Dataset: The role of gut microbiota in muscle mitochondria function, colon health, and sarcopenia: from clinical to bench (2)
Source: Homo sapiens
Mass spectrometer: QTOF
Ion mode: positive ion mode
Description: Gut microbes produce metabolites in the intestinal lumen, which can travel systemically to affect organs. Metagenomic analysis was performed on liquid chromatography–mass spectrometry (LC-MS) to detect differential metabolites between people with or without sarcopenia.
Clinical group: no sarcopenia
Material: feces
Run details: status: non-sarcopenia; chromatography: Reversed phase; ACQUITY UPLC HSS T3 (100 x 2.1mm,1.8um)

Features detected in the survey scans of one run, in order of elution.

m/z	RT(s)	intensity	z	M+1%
113.060	126	3.5e2	-	-
289.939	126	3.3e2	-	-
136.076	126	3.3e2	-	-
282.140	126	3.2e2	-	-
339.159	126	2.9e2	-	-
297.145	126	2.8e2	-	-
409.146	127	9.2e2	-	-
157.084	127	7.7e2	-	-
345.212	127	6.8e2	-	-
302.207	127	5.8e2	-	-
81.070	127	4.3e2	-	-
87.044	127	3.4e2	-	-
128.071	127	2.9e2	-	-
325.175	127	1.2e3	-	-
230.102	127	9.3e2	-	-
247.129	127	8.8e2	-	-
317.182	127	5.5e2	-	-
433.164	127	3.4e2	-	-
204.123	127	3.4e2	-	-
187.064	128	1.1e3	-	-
290.171	128	5.8e2	-	-
389.203	128	5.6e2	-	-
140.071	128	4.4e2	-	-
91.015	128	4.3e2	-	-
360.212	128	3.5e2	-	-
257.149	128	3.1e2	-	-
500.218	128	8.0e2	-	-
253.070	128	6.3e2	-	-
309.037	128	5.6e2	-	-
226.117	128	5.1e2	-	-
159.993	128	3.0e2	-	-
326.174	128	2.6e2	-	-
334.185	129	7.9e2	-	-
294.096	129	7.0e2	-	-
363.191	129	6.6e2	-	-
311.073	129	5.7e2	-	-
239.140	129	5.1e2	-	-
127.075	129	3.9e2	-	-
220.109	129	1.2e3	-	-
259.176	129	1.1e3	-	-
375.187	129	6.0e2	-	-
334.090	129	5.3e2	-	-
181.072	129	4.4e2	-	-
259.201	129	3.9e2	-	-
440.154	129	2.9e2	-	-
293.136	130	1.1e3	-	-
294.144	130	8.8e2	-	-
280.129	130	8.7e2	-	-
228.134	130	4.1e2	-	-
239.089	130	3.8e2	-	-
318.165	130	3.8e2	-	-
164.093	130	8.8e2	-	-
213.098	130	7.9e2	-	-
332.217	130	5.1e2	-	-
359.128	130	4.4e2	-	-
717.254	130	3.5e2	-	-
143.019	130	3.4e2	-	-
223.107	131	8.5e2	-	-
260.053	131	6.4e2	-	-
348.176	131	6.2e2	-	-
185.103	131	4.4e2	-	-
215.139	131	4.3e2	-	-
253.153	131	1.5e3	-	-
238.071	131	1.3e3	-	-
387.271	131	7.2e2	-	-
203.176	131	6.4e2	-	-
226.191	131	5.8e2	-	-
156.139	131	5.6e2	-	-
331.197	131	4.9e2	-	-
218.102	131	4.9e2	-	-
81.033	131	3.6e2	-	-
364.191	131	3.0e2	-	-
142.050	131	2.7e2	-	-
127.039	132	1.4e3	-	-
240.084	132	5.9e2	-	-
304.187	132	5.6e2	-	-
349.212	132	4.3e2	-	-
457.130	132	4.1e2	-	-
367.150	132	3.8e2	-	-
148.061	132	3.3e2	-	-
289.119	132	3.0e2	-	-
309.141	132	2.7e2	-	-
216.123	132	6.4e2	-	-
186.113	132	5.9e2	-	-
219.086	132	5.9e2	-	-
228.069	132	4.4e2	-	-
238.106	132	4.2e2	-	-
259.078	132	3.9e2	-	-
155.070	132	3.8e2	-	-
139.075	132	3.8e2	-	-
151.075	132	3.6e2	-	-
251.139	132	3.2e2	-	-
137.061	132	2.9e2	-	-
197.115	132	2.7e2	-	-
225.074	133	9.6e2	-	-
112.087	133	8.8e2	-	-
95.061	133	8.1e2	-	-
245.186	133	6.1e2	-	-
260.091	133	5.4e2	-	-
194.039	133	5.0e2	-	-
